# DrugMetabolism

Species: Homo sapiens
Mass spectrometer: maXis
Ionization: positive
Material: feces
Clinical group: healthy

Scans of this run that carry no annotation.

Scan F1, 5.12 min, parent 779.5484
m/z=80.944; y=3
m/z=127.145; y=4
m/z=277.071; y=5
m/z=403.315; y=4
m/z=418.303; y=3
m/z=423.335; y=4
m/z=451.254; y=4
m/z=631.140; y=4
m/z=675.087; y=3
m/z=745.347; y=4
m/z=750.320; y=4
m/z=761.485; y=4
m/z=774.608; y=4
m/z=776.473; y=4
m/z=776.531; y=4
m/z=776.603; y=4
m/z=776.966; y=3
m/z=779.547; y=100

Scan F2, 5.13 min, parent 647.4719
m/z=199.028; y=4
m/z=214.150; y=2
m/z=277.146; y=4
m/z=303.103; y=2
m/z=335.239; y=4
m/z=335.268; y=3
m/z=337.103; y=30
m/z=357.282; y=3
m/z=426.231; y=3
m/z=426.347; y=4
m/z=436.115; y=2
m/z=468.393; y=3
m/z=596.594; y=3
m/z=643.339; y=3
m/z=644.464; y=5
m/z=645.405; y=4
m/z=645.461; y=9
m/z=647.469; y=100

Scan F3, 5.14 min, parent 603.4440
m/z=131.068; y=4
m/z=243.206; y=4
m/z=337.125; y=3
m/z=350.134; y=5
m/z=434.206; y=3
m/z=439.244; y=3
m/z=443.255; y=3
m/z=525.244; y=3
m/z=545.418; y=3
m/z=563.316; y=3
m/z=571.365; y=3
m/z=573.338; y=3
m/z=596.397; y=4
m/z=600.412; y=5
m/z=601.077; y=4
m/z=601.316; y=4
m/z=601.423; y=11
m/z=603.445; y=100

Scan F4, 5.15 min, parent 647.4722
m/z=129.011; y=2
m/z=151.099; y=2
m/z=178.169; y=2
m/z=222.116; y=2
m/z=247.138; y=2
m/z=247.165; y=2
m/z=337.102; y=28
m/z=338.116; y=6
m/z=423.207; y=2
m/z=483.307; y=2
m/z=530.265; y=2
m/z=621.328; y=2
m/z=628.085; y=2
m/z=644.470; y=3
m/z=645.407; y=4
m/z=645.454; y=3
m/z=645.858; y=2
m/z=647.471; y=100

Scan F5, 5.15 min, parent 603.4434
m/z=97.023; y=2
m/z=201.160; y=2
m/z=252.135; y=2
m/z=357.016; y=2
m/z=396.312; y=2
m/z=535.271; y=3
m/z=542.035; y=2
m/z=555.143; y=2
m/z=557.516; y=2
m/z=585.425; y=2
m/z=600.013; y=2
m/z=600.782; y=2
m/z=600.923; y=3
m/z=601.406; y=3
m/z=601.468; y=2
m/z=601.503; y=3
m/z=601.673; y=3
m/z=603.442; y=100

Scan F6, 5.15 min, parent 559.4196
m/z=90.055; y=3
m/z=174.122; y=3
m/z=192.136; y=2
m/z=232.131; y=2
m/z=259.101; y=3
m/z=261.128; y=2
m/z=301.136; y=3
m/z=310.308; y=3
m/z=319.060; y=3
m/z=376.189; y=2
m/z=417.310; y=2
m/z=427.220; y=3
m/z=435.174; y=2
m/z=556.271; y=2
m/z=556.423; y=4
m/z=557.239; y=2
m/z=557.404; y=6
m/z=559.417; y=100

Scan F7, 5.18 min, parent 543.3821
m/z=81.029; y=100
m/z=140.115; y=54
m/z=157.101; y=60
m/z=175.125; y=58
m/z=176.139; y=64
m/z=178.150; y=58
m/z=186.126; y=60
m/z=206.139; y=78
m/z=215.158; y=82
m/z=231.163; y=58
m/z=235.160; y=58
m/z=272.163; y=58
m/z=291.206; y=54
m/z=389.261; y=86
m/z=499.332; y=84
m/z=505.330; y=64
m/z=541.344; y=92
m/z=541.429; y=78

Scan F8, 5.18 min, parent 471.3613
m/z=80.944; y=3
m/z=171.097; y=3
m/z=265.286; y=3
m/z=276.158; y=5
m/z=277.252; y=3
m/z=353.273; y=5
m/z=354.267; y=3
m/z=373.217; y=4
m/z=374.066; y=4
m/z=383.351; y=3
m/z=453.336; y=19
m/z=453.379; y=3
m/z=455.335; y=3
m/z=468.865; y=4
m/z=468.992; y=4
m/z=469.333; y=6
m/z=469.414; y=3
m/z=471.364; y=100

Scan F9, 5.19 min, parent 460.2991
m/z=90.973; y=8
m/z=95.083; y=10
m/z=159.088; y=8
m/z=163.077; y=7
m/z=175.145; y=7
m/z=188.103; y=8
m/z=224.072; y=8
m/z=235.207; y=10
m/z=285.111; y=10
m/z=303.194; y=6
m/z=321.216; y=7
m/z=387.209; y=7
m/z=425.321; y=6
m/z=440.367; y=10
m/z=456.278; y=8
m/z=457.355; y=41
m/z=458.350; y=22
m/z=460.300; y=100

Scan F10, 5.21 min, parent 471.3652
m/z=82.062; y=2
m/z=121.024; y=2
m/z=195.013; y=3
m/z=197.122; y=3
m/z=201.116; y=2
m/z=296.169; y=3
m/z=353.266; y=4
m/z=354.244; y=2
m/z=369.247; y=2
m/z=371.213; y=3
m/z=375.252; y=2
m/z=435.338; y=3
m/z=437.351; y=3
m/z=468.287; y=2
m/z=469.245; y=2
m/z=469.337; y=3
m/z=469.438; y=2
m/z=471.366; y=100

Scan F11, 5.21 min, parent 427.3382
m/z=111.119; y=6
m/z=132.098; y=6
m/z=185.130; y=8
m/z=186.949; y=5
m/z=193.124; y=5
m/z=193.181; y=5
m/z=203.068; y=6
m/z=244.056; y=5
m/z=347.323; y=12
m/z=365.151; y=5
m/z=367.188; y=7
m/z=367.351; y=6
m/z=367.738; y=5
m/z=386.160; y=5
m/z=407.327; y=10
m/z=411.214; y=5
m/z=411.357; y=6
m/z=427.340; y=100

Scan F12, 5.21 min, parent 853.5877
m/z=133.098; y=6
m/z=251.115; y=7
m/z=263.090; y=8
m/z=395.359; y=8
m/z=525.319; y=7
m/z=529.180; y=7
m/z=540.593; y=7
m/z=553.315; y=8
m/z=616.428; y=7
m/z=656.009; y=8
m/z=669.363; y=9
m/z=676.388; y=7
m/z=676.652; y=8
m/z=849.397; y=6
m/z=851.196; y=15
m/z=851.510; y=8
m/z=851.563; y=7
m/z=853.576; y=100

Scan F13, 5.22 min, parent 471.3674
m/z=82.940; y=3
m/z=102.054; y=2
m/z=133.090; y=2
m/z=188.944; y=2
m/z=213.004; y=2
m/z=235.960; y=2
m/z=302.236; y=2
m/z=343.214; y=2
m/z=407.333; y=2
m/z=413.232; y=2
m/z=437.344; y=6
m/z=438.340; y=3
m/z=453.339; y=2
m/z=455.349; y=2
m/z=455.399; y=3
m/z=466.384; y=3
m/z=469.362; y=2
m/z=471.366; y=100

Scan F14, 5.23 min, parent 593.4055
m/z=161.099; y=3
m/z=253.197; y=4
m/z=395.360; y=3
m/z=411.362; y=100
m/z=412.367; y=41
m/z=429.368; y=11
m/z=590.441; y=5
m/z=591.386; y=6
m/z=591.422; y=6
m/z=593.404; y=36

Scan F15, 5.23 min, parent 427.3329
m/z=127.149; y=50
m/z=133.083; y=57
m/z=151.096; y=64
m/z=155.148; y=47
m/z=166.082; y=79
m/z=199.122; y=47
m/z=201.169; y=45
m/z=207.139; y=52
m/z=215.144; y=43
m/z=244.171; y=40
m/z=320.033; y=47
m/z=331.099; y=40
m/z=351.773; y=52
m/z=367.196; y=100
m/z=383.368; y=78
m/z=385.204; y=48
m/z=411.359; y=62
m/z=425.334; y=79

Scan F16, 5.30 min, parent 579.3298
m/z=180.989; y=41
m/z=219.005; y=14
m/z=234.999; y=29
m/z=237.048; y=21
m/z=244.985; y=23
m/z=262.995; y=100
m/z=293.120; y=12
m/z=319.062; y=38
m/z=349.179; y=23
m/z=375.121; y=18
m/z=393.129; y=15
m/z=449.194; y=85
m/z=450.195; y=12
m/z=505.258; y=46
m/z=506.260; y=12
m/z=524.276; y=12
m/z=577.373; y=18
m/z=579.336; y=66

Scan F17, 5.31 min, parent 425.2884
m/z=187.114; y=3
m/z=191.103; y=4
m/z=210.990; y=4
m/z=230.054; y=3
m/z=240.852; y=4
m/z=273.253; y=4
m/z=281.236; y=4
m/z=285.021; y=4
m/z=292.296; y=3
m/z=307.221; y=3
m/z=317.310; y=4
m/z=365.732; y=3
m/z=389.312; y=4
m/z=400.060; y=3
m/z=405.323; y=4
m/z=406.120; y=3
m/z=423.258; y=6
m/z=425.289; y=100

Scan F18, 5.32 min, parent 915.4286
m/z=261.116; y=5
m/z=262.113; y=7
m/z=284.841; y=6
m/z=343.134; y=7
m/z=491.206; y=6
m/z=601.237; y=5
m/z=601.312; y=100
m/z=602.313; y=37
m/z=603.321; y=11
m/z=604.308; y=5
m/z=613.110; y=5
m/z=670.873; y=5
m/z=704.726; y=6
m/z=776.382; y=7
m/z=789.544; y=5
m/z=856.798; y=7
m/z=900.659; y=9
m/z=902.651; y=6

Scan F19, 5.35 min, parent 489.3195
m/z=102.064; y=22
m/z=131.056; y=9
m/z=175.147; y=11
m/z=211.114; y=13
m/z=234.978; y=8
m/z=326.277; y=8
m/z=373.215; y=9
m/z=375.013; y=8
m/z=384.060; y=9
m/z=389.307; y=10
m/z=415.200; y=8
m/z=471.337; y=15
m/z=481.256; y=14
m/z=486.377; y=8
m/z=486.435; y=12
m/z=487.308; y=9
m/z=487.366; y=16
m/z=489.323; y=100

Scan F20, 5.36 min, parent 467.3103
m/z=140.996; y=9
m/z=149.094; y=6
m/z=150.062; y=6
m/z=166.975; y=5
m/z=195.119; y=8
m/z=219.200; y=8
m/z=267.157; y=6
m/z=281.102; y=6
m/z=286.218; y=5
m/z=308.149; y=6
m/z=339.305; y=12
m/z=340.296; y=6
m/z=412.264; y=8
m/z=423.326; y=7
m/z=428.242; y=6
m/z=428.361; y=5
m/z=465.330; y=13
m/z=467.313; y=100

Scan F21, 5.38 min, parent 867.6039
m/z=251.146; y=5
m/z=337.107; y=6
m/z=350.308; y=5
m/z=397.244; y=4
m/z=413.358; y=7
m/z=478.352; y=4
m/z=483.350; y=5
m/z=539.273; y=6
m/z=542.346; y=5
m/z=543.387; y=5
m/z=551.025; y=5
m/z=551.336; y=4
m/z=624.375; y=4
m/z=699.435; y=4
m/z=864.573; y=4
m/z=864.899; y=5
m/z=865.604; y=6
m/z=867.604; y=100

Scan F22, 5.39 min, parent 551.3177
m/z=80.943; y=7
m/z=163.130; y=7
m/z=221.117; y=6
m/z=233.196; y=7
m/z=261.107; y=7
m/z=296.215; y=7
m/z=298.354; y=10
m/z=357.242; y=7
m/z=361.239; y=7
m/z=409.722; y=7
m/z=477.236; y=7
m/z=513.291; y=10
m/z=537.375; y=7
m/z=544.357; y=8
m/z=548.365; y=11
m/z=549.304; y=12
m/z=549.382; y=10
m/z=551.321; y=100

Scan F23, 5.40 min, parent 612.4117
m/z=117.088; y=8
m/z=164.043; y=7
m/z=177.127; y=10
m/z=263.170; y=10
m/z=283.257; y=7
m/z=298.184; y=10
m/z=309.857; y=9
m/z=407.769; y=9
m/z=412.362; y=19
m/z=413.349; y=7
m/z=413.396; y=10
m/z=437.191; y=9
m/z=464.932; y=9
m/z=523.302; y=8
m/z=609.339; y=12
m/z=610.494; y=9
m/z=610.555; y=10
m/z=612.411; y=100

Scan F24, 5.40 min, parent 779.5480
m/z=199.110; y=2
m/z=286.830; y=2
m/z=337.100; y=5
m/z=409.306; y=2
m/z=419.130; y=2
m/z=463.270; y=2
m/z=467.205; y=3
m/z=548.582; y=3
m/z=649.342; y=2
m/z=687.377; y=2
m/z=775.543; y=4
m/z=775.605; y=2
m/z=776.553; y=5
m/z=776.614; y=3
m/z=777.120; y=2
m/z=777.383; y=2
m/z=777.993; y=3
m/z=779.550; y=100

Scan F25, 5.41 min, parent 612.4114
m/z=117.091; y=6
m/z=169.148; y=7
m/z=173.111; y=5
m/z=183.106; y=5
m/z=215.138; y=7
m/z=233.172; y=9
m/z=245.073; y=7
m/z=283.254; y=5
m/z=293.214; y=5
m/z=295.132; y=6
m/z=297.246; y=7
m/z=429.387; y=10
m/z=454.327; y=5
m/z=552.336; y=5
m/z=582.817; y=5
m/z=597.372; y=5
m/z=609.352; y=11
m/z=612.411; y=100

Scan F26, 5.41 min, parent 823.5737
m/z=293.126; y=5
m/z=361.273; y=4
m/z=379.142; y=5
m/z=395.371; y=6
m/z=426.391; y=5
m/z=432.162; y=5
m/z=440.928; y=5
m/z=506.957; y=4
m/z=607.481; y=5
m/z=706.091; y=4
m/z=762.688; y=6
m/z=770.528; y=5
m/z=775.546; y=4
m/z=808.524; y=5
m/z=819.493; y=7
m/z=819.556; y=5
m/z=820.587; y=11
m/z=823.572; y=100

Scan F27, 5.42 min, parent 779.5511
m/z=221.134; y=5
m/z=242.121; y=5
m/z=251.126; y=6
m/z=267.184; y=7
m/z=284.827; y=5
m/z=336.289; y=5
m/z=337.106; y=7
m/z=338.107; y=7
m/z=371.111; y=8
m/z=381.365; y=5
m/z=410.762; y=8
m/z=420.310; y=5
m/z=435.289; y=5
m/z=601.452; y=5
m/z=613.432; y=5
m/z=663.052; y=5
m/z=736.804; y=6
m/z=779.545; y=100

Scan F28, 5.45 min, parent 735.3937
m/z=93.031; y=5
m/z=286.135; y=6
m/z=337.100; y=7
m/z=338.114; y=7
m/z=402.160; y=5
m/z=404.262; y=5
m/z=407.192; y=6
m/z=420.201; y=7
m/z=421.230; y=5
m/z=451.188; y=6
m/z=469.261; y=7
m/z=490.656; y=6
m/z=512.821; y=7
m/z=616.616; y=9
m/z=731.531; y=9
m/z=732.999; y=5
m/z=733.498; y=16
m/z=735.392; y=100

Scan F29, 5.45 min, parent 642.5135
m/z=89.056; y=80
m/z=310.198; y=32
m/z=311.302; y=34
m/z=313.059; y=34
m/z=327.196; y=29
m/z=415.253; y=38
m/z=418.509; y=54
m/z=433.316; y=32
m/z=444.291; y=31
m/z=454.255; y=51
m/z=469.829; y=32
m/z=472.356; y=41
m/z=542.762; y=33
m/z=623.349; y=34
m/z=625.482; y=41
m/z=639.377; y=95
m/z=639.620; y=53
m/z=642.521; y=100

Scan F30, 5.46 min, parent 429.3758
m/z=120.076; y=12
m/z=166.083; y=56
m/z=175.119; y=11
m/z=221.157; y=9
m/z=229.195; y=8
m/z=240.177; y=8
m/z=267.094; y=10
m/z=269.229; y=9
m/z=359.301; y=8
m/z=367.197; y=16
m/z=393.349; y=26
m/z=410.351; y=15
m/z=411.361; y=39
m/z=411.422; y=9
m/z=427.240; y=10
m/z=427.280; y=9
m/z=427.356; y=11
m/z=429.376; y=100
